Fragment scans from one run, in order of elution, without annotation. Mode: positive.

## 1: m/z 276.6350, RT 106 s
- 192.094	100
- 220.088	96
- 191.086	69
- 203.085	24
- 202.078	21
- 205.101	15
- 120.079	9
- 204.093	8
- 115.054	6
- 190.079	6
- 235.112	6
- 231.080	6
- 112.038	6
- 219.079	5
- 183.149	5
- 142.040	4
- 221.094	4
- 127.053	4

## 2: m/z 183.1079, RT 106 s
- 122.096	100
- 120.080	60
- 124.039	16
- 123.099	11
- 121.083	7
- 103.053	7
- 105.069	7
- 118.065	5
- 147.091	5

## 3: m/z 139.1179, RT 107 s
- 122.096	100
- 123.103	14
- 105.069	12
- 106.063	12
- 98.096	6
- 103.055	6
- 95.058	6
- 121.035	6
- 95.070	5
- 96.043	5
- 115.053	5
- 120.077	5
- 95.046	4
- 97.062	3
- 100.930	3
- 124.072	3
- 105.044	3
- 108.087	3

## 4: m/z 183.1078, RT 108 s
- 122.096	100
- 120.080	58
- 124.039	14
- 123.099	10
- 121.084	7
- 105.069	7
- 118.064	6
- 103.053	6
- 147.092	4

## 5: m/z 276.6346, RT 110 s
- 220.088	100
- 192.094	89
- 191.085	49
- 203.086	28
- 202.078	26
- 205.102	13
- 204.093	10
- 190.078	7
- 103.053	7
- 115.055	6
- 219.080	6
- 160.080	6
- 105.031	6
- 142.043	5
- 120.080	5
- 235.113	4
- 165.071	4
- 206.151	4

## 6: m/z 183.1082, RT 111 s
- 122.096	100
- 120.080	54
- 124.039	15
- 123.099	11
- 147.091	7
- 118.064	6
- 105.069	6
- 103.053	5
- 121.084	5

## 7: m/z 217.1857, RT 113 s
- 105.032	100
- 191.085	83
- 182.153	45
- 98.059	39
- 192.090	22
- 102.929	21
- 176.106	19
- 200.163	19
- 114.089	16
- 107.049	15
- 111.079	13
- 189.070	13
- 130.936	10
- 100.913	9
- 105.069	9
- 140.034	8
- 134.956	8
- 183.156	8

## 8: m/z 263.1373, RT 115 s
- 134.026	100
- 128.107	49
- 122.095	16
- 186.114	13
- 140.107	11
- 201.065	8
- 129.108	7
- 152.070	7
- 192.093	7
- 220.089	6
- 179.083	5
- 188.151	5
- 134.058	5
- 139.126	4
- 107.048	4
- 98.082	4
- 126.102	4
- 136.023	4

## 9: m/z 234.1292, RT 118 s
- 138.090	100
- 98.023	99
- 109.064	80
- 198.112	39
- 95.060	37
- 132.081	31
- 156.101	30
- 114.089	29
- 127.074	29
- 163.088	24
- 141.034	22
- 128.048	22
- 113.975	22
- 146.076	21
- 216.122	20
- 202.080	18
- 113.040	18
- 220.091	18

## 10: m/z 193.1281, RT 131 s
- 144.044	100
- 116.049	51
- 162.055	31
- 145.047	13
- 121.076	11
- 122.082	9
- 98.058	9
- 151.086	9
- 134.095	8
- 163.086	8
- 150.079	7
- 124.111	6
- 191.085	6
- 169.133	6
- 117.052	5
- 154.073	5
- 164.108	5
- 163.058	5

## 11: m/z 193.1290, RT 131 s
- 144.044	100
- 116.048	67
- 162.055	47
- 121.075	25
- 150.077	19
- 151.087	16
- 122.083	12
- 164.107	12
- 134.096	10
- 98.059	10
- 117.052	9
- 145.048	9
- 163.084	8
- 154.074	7
- 95.059	7
- 135.092	6
- 123.055	5
- 118.064	5

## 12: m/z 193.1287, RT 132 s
- 144.044	100
- 116.048	61
- 121.076	45
- 162.054	38
- 151.086	32
- 122.084	23
- 150.078	20
- 149.071	12
- 98.059	12
- 123.089	11
- 154.073	9
- 134.095	8
- 177.103	7
- 145.046	7
- 191.084	7
- 163.059	6
- 107.047	6
- 191.116	6

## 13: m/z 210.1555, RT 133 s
- 193.133	100
- 151.086	68
- 121.075	43
- 150.078	39
- 122.083	28
- 149.070	22
- 123.055	16
- 123.091	11
- 95.060	11
- 177.103	10
- 194.136	10
- 152.089	8
- 149.107	7
- 98.059	4
- 191.117	3
- 133.075	3

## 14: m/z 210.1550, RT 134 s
- 193.134	100
- 151.086	59
- 121.075	40
- 150.078	32
- 122.082	25
- 149.070	17
- 194.137	13
- 177.103	12
- 123.090	11
- 123.054	10
- 95.059	9
- 152.089	8
- 149.107	7
- 191.118	4
- 133.076	3

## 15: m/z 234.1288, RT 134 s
- 109.064	100
- 95.059	71
- 138.091	63
- 98.022	56
- 198.112	24
- 110.095	20
- 179.118	19
- 97.064	14
- 127.073	14
- 156.101	14
- 96.061	12
- 116.033	11
- 120.080	10
- 99.080	9
- 110.065	8
- 146.057	8
- 230.131	8
- 180.101	7

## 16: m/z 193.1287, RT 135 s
- 151.086	100
- 121.075	97
- 144.044	87
- 116.049	61
- 150.078	60
- 122.083	52
- 162.055	41
- 149.070	34
- 95.059	28
- 123.090	26
- 177.102	23
- 123.054	22
- 191.085	13
- 106.065	12
- 149.106	11
- 145.047	10
- 154.075	10
- 163.058	9

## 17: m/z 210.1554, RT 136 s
- 193.133	100
- 151.086	55
- 121.075	38
- 150.078	33
- 122.083	24
- 149.071	18
- 194.137	14
- 123.090	11
- 177.102	10
- 123.054	10
- 95.060	9
- 152.089	5
- 149.107	4
- 191.118	4
- 133.076	3

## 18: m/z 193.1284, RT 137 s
- 121.076	100
- 151.085	95
- 144.043	69
- 122.083	54
- 150.078	42
- 116.048	41
- 149.071	37
- 162.054	23
- 95.059	20
- 123.090	20
- 123.054	19
- 124.111	18
- 164.108	17
- 177.102	17
- 134.095	17
- 154.072	16
- 163.087	14
- 191.118	13

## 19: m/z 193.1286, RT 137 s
- 151.086	100
- 121.075	89
- 144.045	66
- 150.078	61
- 122.083	57
- 149.070	38
- 116.048	37
- 162.055	24
- 177.102	19
- 123.091	19
- 95.059	18
- 98.059	18
- 123.055	17
- 154.072	15
- 124.110	14
- 152.090	13
- 164.107	12
- 134.095	12

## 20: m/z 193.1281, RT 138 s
- 121.075	100
- 151.086	95
- 150.078	76
- 122.083	55
- 144.044	42
- 123.090	33
- 123.054	31
- 95.059	30
- 149.071	30
- 162.056	27
- 98.059	25
- 116.048	23
- 154.072	22
- 177.102	18
- 124.112	17
- 106.063	14
- 134.095	13
- 145.048	12

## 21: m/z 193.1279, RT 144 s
- 121.075	100
- 151.086	98
- 150.079	77
- 122.082	66
- 149.071	37
- 95.059	35
- 123.090	34
- 98.059	31
- 144.044	26
- 177.101	19
- 116.050	14
- 123.055	14
- 164.106	13
- 154.075	13
- 124.112	13
- 106.065	12
- 169.133	12
- 163.086	11

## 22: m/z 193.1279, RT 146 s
- 121.075	100
- 151.086	87
- 150.078	76
- 122.082	54
- 149.070	27
- 123.055	25
- 123.090	22
- 177.101	17
- 95.060	16
- 149.108	14
- 191.118	12
- 164.107	12
- 154.073	12
- 124.112	12
- 152.089	11
- 163.086	10
- 98.059	10
- 135.091	8

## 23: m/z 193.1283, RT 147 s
- 121.075	100
- 151.086	96
- 122.082	79
- 150.078	69
- 149.070	30
- 123.055	27
- 123.091	25
- 177.102	18
- 164.107	15
- 95.060	15
- 154.073	14
- 163.086	14
- 149.107	13
- 124.110	9
- 134.096	9
- 98.059	9
- 169.133	9
- 144.043	9

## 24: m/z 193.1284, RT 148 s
- 121.075	100
- 151.086	90
- 150.078	81
- 122.083	59
- 149.070	35
- 123.054	32
- 123.090	23
- 95.058	21
- 177.102	16
- 154.074	16
- 134.096	15
- 164.106	14
- 191.117	12
- 152.088	12
- 144.043	11
- 98.059	10
- 163.087	10
- 105.043	8

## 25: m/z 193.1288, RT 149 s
- 121.075	100
- 151.086	98
- 150.078	55
- 122.083	43
- 149.071	32
- 123.090	21
- 177.102	18
- 95.059	16
- 123.054	15
- 149.107	14
- 191.118	11
- 163.087	11
- 154.074	8
- 152.089	8
- 164.106	6
- 124.111	6
- 169.132	5
- 106.063	5

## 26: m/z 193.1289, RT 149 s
- 151.086	100
- 121.075	89
- 150.079	61
- 122.083	52
- 149.071	33
- 123.091	23
- 123.054	21
- 95.060	20
- 177.102	18
- 149.107	12
- 163.087	11
- 164.107	9
- 154.074	9
- 98.058	8
- 191.118	8
- 124.112	7
- 106.064	7
- 191.086	6

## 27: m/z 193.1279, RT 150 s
- 151.085	100
- 121.076	92
- 150.078	56
- 122.083	51
- 149.071	37
- 123.091	23
- 95.059	18
- 123.054	18
- 177.103	16
- 164.106	13
- 134.095	13
- 149.107	10
- 191.118	10
- 154.073	10
- 163.087	10
- 98.058	9
- 152.089	9
- 100.075	8

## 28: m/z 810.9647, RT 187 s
- 188.092	100
- 170.081	68
- 138.054	51
- 128.070	24
- 218.066	21
- 126.054	18
- 168.065	16
- 421.146	15
- 204.087	15
- 608.228	14
- 189.095	10
- 405.150	9
- 200.056	7
- 146.080	7
- 609.231	7
- 236.076	6
- 139.058	6
- 186.076	6

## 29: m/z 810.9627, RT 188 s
- 188.092	100
- 170.081	62
- 138.054	42
- 128.070	25
- 168.066	19
- 218.066	18
- 126.054	17
- 421.146	16
- 608.229	13
- 204.087	12
- 189.095	8
- 405.150	8
- 146.081	7
- 200.055	7
- 171.084	6
- 186.076	6
- 609.231	5
- 236.077	4

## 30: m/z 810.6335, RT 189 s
- 188.092	100
- 170.081	37
- 608.228	32
- 421.145	20
- 138.054	20
- 168.065	20
- 204.086	14
- 218.065	13
- 405.151	11
- 609.232	10
- 189.095	10
- 423.161	9
- 128.070	7
- 126.054	5
- 171.084	5
- 810.637	4
- 236.077	4
- 186.076	4

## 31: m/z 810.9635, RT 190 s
- 188.092	100
- 170.081	45
- 608.228	34
- 138.054	26
- 421.145	23
- 168.065	19
- 218.066	15
- 204.087	13
- 609.232	12
- 405.150	11
- 128.070	9
- 423.161	8
- 189.095	8
- 126.054	7
- 810.973	5
- 236.077	4
- 171.084	4
- 186.076	3

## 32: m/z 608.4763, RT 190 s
- 138.054	100
- 170.081	81
- 188.092	80
- 128.070	35
- 126.054	28
- 168.065	24
- 218.066	18
- 146.080	13
- 139.058	11
- 204.086	10
- 200.055	9
- 96.043	8
- 171.085	8
- 405.149	8
- 110.059	7
- 421.144	6
- 186.077	6
- 100.074	6

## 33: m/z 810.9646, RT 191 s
- 188.092	100
- 170.081	44
- 608.229	36
- 138.054	25
- 421.145	21
- 168.065	19
- 218.066	15
- 204.086	13
- 405.150	12
- 609.231	11
- 189.095	9
- 128.070	8
- 423.159	8
- 126.054	6
- 171.084	4
- 236.077	4
- 422.149	4
- 186.076	4

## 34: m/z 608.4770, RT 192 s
- 188.092	100
- 138.054	58
- 170.081	55
- 168.065	28
- 218.066	17
- 608.483	16
- 421.146	15
- 128.071	15
- 405.151	13
- 126.054	12
- 204.086	12
- 189.094	10
- 423.160	7
- 146.082	6
- 305.121	5
- 139.058	5
- 236.077	4
- 171.083	4

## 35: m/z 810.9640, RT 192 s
- 188.092	100
- 170.081	44
- 608.229	35
- 138.054	27
- 421.145	21
- 168.066	17
- 218.066	16
- 204.087	12
- 405.150	11
- 609.232	9
- 189.095	9
- 128.070	8
- 423.159	7
- 126.054	6
- 422.147	4
- 171.084	4
- 810.972	4
- 236.076	4

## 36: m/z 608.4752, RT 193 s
- 188.092	100
- 138.055	97
- 170.081	92
- 128.070	47
- 126.054	32
- 218.066	24
- 146.080	20
- 168.066	20
- 200.055	11
- 421.144	11
- 204.087	11
- 96.044	10
- 110.059	8
- 189.094	7
- 139.058	7
- 111.043	7
- 405.150	7
- 186.077	6

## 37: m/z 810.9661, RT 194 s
- 188.092	100
- 170.081	44
- 608.230	41
- 138.054	28
- 421.146	23
- 168.066	18
- 204.087	15
- 218.066	13
- 405.150	12
- 609.232	11
- 189.095	10
- 423.160	9
- 128.070	8
- 810.969	5
- 236.077	5
- 126.055	5
- 422.150	4
- 186.076	4

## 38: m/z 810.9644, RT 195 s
- 188.092	100
- 170.081	69
- 138.054	48
- 128.070	25
- 218.066	20
- 608.229	18
- 168.065	17
- 126.054	17
- 421.145	14
- 204.087	13
- 189.095	9
- 146.081	9
- 405.150	8
- 171.085	6
- 200.056	6
- 186.076	5
- 423.159	5
- 236.076	4

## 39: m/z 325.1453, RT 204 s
- 193.097	100
- 228.126	35
- 104.052	24
- 150.091	23
- 226.166	19
- 147.091	17
- 165.102	13
- 194.101	13
- 133.031	13
- 141.113	11
- 126.102	11
- 209.140	10
- 95.059	10
- 107.048	10
- 120.079	10
- 148.074	10
- 205.121	10
- 122.095	9

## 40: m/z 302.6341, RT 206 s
- 301.122	100
- 229.062	55
- 213.142	47
- 250.153	39
- 257.133	36
- 108.080	35
- 228.126	32
- 235.109	26
- 126.055	24
- 183.148	22
- 120.080	22
- 104.053	17
- 106.063	17
- 215.116	17
- 150.056	15
- 285.125	15
- 178.048	15
- 192.120	14

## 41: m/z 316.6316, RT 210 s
- 313.123	100
- 133.031	86
- 181.096	64
- 135.091	51
- 126.102	48
- 130.063	47
- 118.065	44
- 104.053	42
- 132.043	41
- 106.047	40
- 110.070	39
- 162.973	39
- 130.047	38
- 129.100	36
- 183.150	36
- 98.058	36
- 97.028	35
- 103.053	35

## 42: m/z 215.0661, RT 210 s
- 191.087	100
- 114.091	60
- 98.060	41
- 103.053	33
- 131.048	32
- 120.078	28
- 192.092	26
- 117.067	23
- 211.144	23
- 134.956	22
- 155.058	20
- 196.081	19
- 129.991	19
- 169.075	19
- 135.090	19
- 138.127	18
- 133.991	18
- 128.064	17

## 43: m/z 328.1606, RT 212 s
- 193.097	100
- 328.165	74
- 165.102	16
- 147.091	11
- 194.100	10
- 122.060	10
- 107.048	7
- 148.099	6
- 98.059	4
- 120.080	3

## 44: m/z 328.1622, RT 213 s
- 193.097	100
- 328.165	77
- 165.103	16
- 147.091	13
- 194.100	12
- 107.048	8
- 122.059	7
- 98.059	3
- 120.079	3
- 148.099	3

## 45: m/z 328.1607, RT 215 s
- 193.097	100
- 165.102	15
- 147.091	12
- 194.100	10
- 122.059	9
- 107.048	6
- 148.098	5
- 98.059	5
- 148.075	3

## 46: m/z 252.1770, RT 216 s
- 193.133	100
- 151.086	35
- 107.048	18
- 150.078	16
- 121.075	12
- 149.071	12
- 122.083	11
- 194.137	10
- 177.102	8
- 120.081	8
- 148.075	7
- 123.090	7
- 191.118	5
- 123.054	4
- 95.059	4
- 147.080	4
- 165.138	4
- 188.107	3

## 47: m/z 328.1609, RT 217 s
- 193.097	100
- 328.165	84
- 165.102	16
- 147.091	12
- 194.100	12
- 122.059	8
- 107.048	6
- 148.098	5
- 98.059	4
- 148.075	3

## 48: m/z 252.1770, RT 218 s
- 193.133	100
- 151.086	32
- 194.136	13
- 150.078	12
- 149.070	10
- 121.075	10
- 107.048	9
- 122.083	9
- 177.102	8
- 123.090	5
- 123.054	5
- 120.080	4
- 148.075	4

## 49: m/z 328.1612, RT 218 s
- 193.097	100
- 328.165	96
- 165.102	15
- 194.100	12
- 147.091	10
- 107.048	7
- 122.059	7
- 148.098	5
- 148.075	5
- 98.059	4
- 120.080	3

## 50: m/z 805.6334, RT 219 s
- 188.092	100
- 170.081	45
- 608.229	25
- 152.070	21
- 421.146	19
- 138.055	15
- 405.150	13
- 168.066	12
- 592.234	11
- 110.059	11
- 218.066	10
- 204.087	10
- 189.095	9
- 128.070	9
- 423.161	9
- 609.232	7
- 126.054	5
- 171.084	4

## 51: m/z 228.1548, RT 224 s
- 128.070	100
- 107.048	67
- 158.096	13
- 114.091	13
- 122.097	8
- 129.073	8
- 143.073	8
- 108.052	5
- 105.069	5
- 130.064	5
- 100.075	4
- 105.043	4
- 103.054	4
- 131.047	4
- 115.053	3
- 168.081	3
- 120.080	3
- 95.058	3

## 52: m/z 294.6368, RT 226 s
- 134.027	100
- 162.095	48
- 120.081	46
- 128.070	41
- 115.053	26
- 220.089	20
- 160.079	19
- 136.076	15
- 145.068	15
- 193.134	15
- 129.101	14
- 121.083	14
- 131.049	13
- 114.092	12
- 151.087	12
- 167.070	11
- 170.060	11
- 102.090	11

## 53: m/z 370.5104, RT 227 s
- 129.101	100
- 159.091	98
- 156.077	87
- 110.070	81
- 129.066	77
- 143.081	66
- 128.071	64
- 126.054	61
- 245.139	61
- 120.081	58
- 170.059	56
- 333.192	54
- 203.117	53
- 98.059	48
- 134.026	45
- 193.134	44
- 188.102	43
- 132.081	43

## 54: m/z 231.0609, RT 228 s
- 128.070	100
- 114.090	57
- 158.096	52
- 143.072	36
- 130.064	19
- 129.072	11
- 156.080	11
- 107.048	11
- 97.075	10
- 105.032	10
- 115.053	9
- 118.065	9
- 144.079	9
- 202.077	7
- 168.081	7
- 100.112	7
- 117.059	7
- 159.096	7

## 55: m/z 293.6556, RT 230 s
- 134.026	100
- 128.070	59
- 162.095	36
- 136.075	34
- 193.133	34
- 120.081	32
- 114.090	18
- 119.049	16
- 160.079	15
- 151.085	13
- 131.048	12
- 103.053	12
- 135.056	11
- 107.048	11
- 145.070	10
- 102.091	9
- 136.022	9
- 229.097	9

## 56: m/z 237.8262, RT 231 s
- 193.134	100
- 221.092	41
- 105.032	41
- 221.128	23
- 220.144	20
- 151.085	18
- 194.136	17
- 175.123	15
- 219.112	14
- 134.095	12
- 193.097	11
- 128.070	9
- 147.090	8
- 148.112	7
- 211.143	6
- 222.134	6
- 222.096	6
- 220.119	6

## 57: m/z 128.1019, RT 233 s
- 107.060	100
- 119.064	81
- 96.049	73
- 109.038	69
- 108.067	67
- 123.053	67
- 124.061	62
- 95.072	56
- 109.085	48
- 96.033	40
- 95.990	37
- 101.996	37
- 105.046	37
- 103.028	35
- 122.078	33
- 98.038	29
- 110.044	25
- 126.045	25

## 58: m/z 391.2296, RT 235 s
- 223.144	100
- 179.154	81
- 110.096	45
- 108.080	19
- 112.111	15
- 180.158	12
- 224.147	12
- 152.070	7
- 286.205	5
- 102.054	5
- 205.134	5
- 391.234	5
- 124.038	5
- 111.098	3

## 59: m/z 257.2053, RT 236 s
- 114.091	100
- 142.086	43
- 213.160	17
- 188.175	12
- 132.044	10
- 194.137	8
- 162.038	8
- 128.106	7
- 110.096	6
- 188.151	6
- 185.166	6
- 146.060	5
- 112.087	5
- 115.091	5
- 129.109	4
- 156.102	4
- 158.061	4
- 104.049	4

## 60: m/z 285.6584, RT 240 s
- 221.091	100
- 107.048	68
- 193.097	33
- 128.045	28
- 241.128	26
- 110.035	23
- 220.088	22
- 114.091	22
- 222.096	21
- 211.144	20
- 136.042	19
- 110.071	19
- 223.119	18
- 142.085	18
- 133.030	18
- 131.049	17
- 104.052	16
- 120.079	16

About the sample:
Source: Photorhabdus or Xenorhabdus
Acquired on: impact
Study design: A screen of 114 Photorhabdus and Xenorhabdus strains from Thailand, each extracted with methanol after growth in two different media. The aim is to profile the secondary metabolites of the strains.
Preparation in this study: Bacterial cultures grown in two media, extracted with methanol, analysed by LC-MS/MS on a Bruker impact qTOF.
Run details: extract: methanol; method: Bruker impact qTOF LC-MS/MS; material: bacterial culture extract
Title: PhotoXeno Thai screen
Keywords: Thailand, Bacteria, Xenorhabdus, Photorhabdus
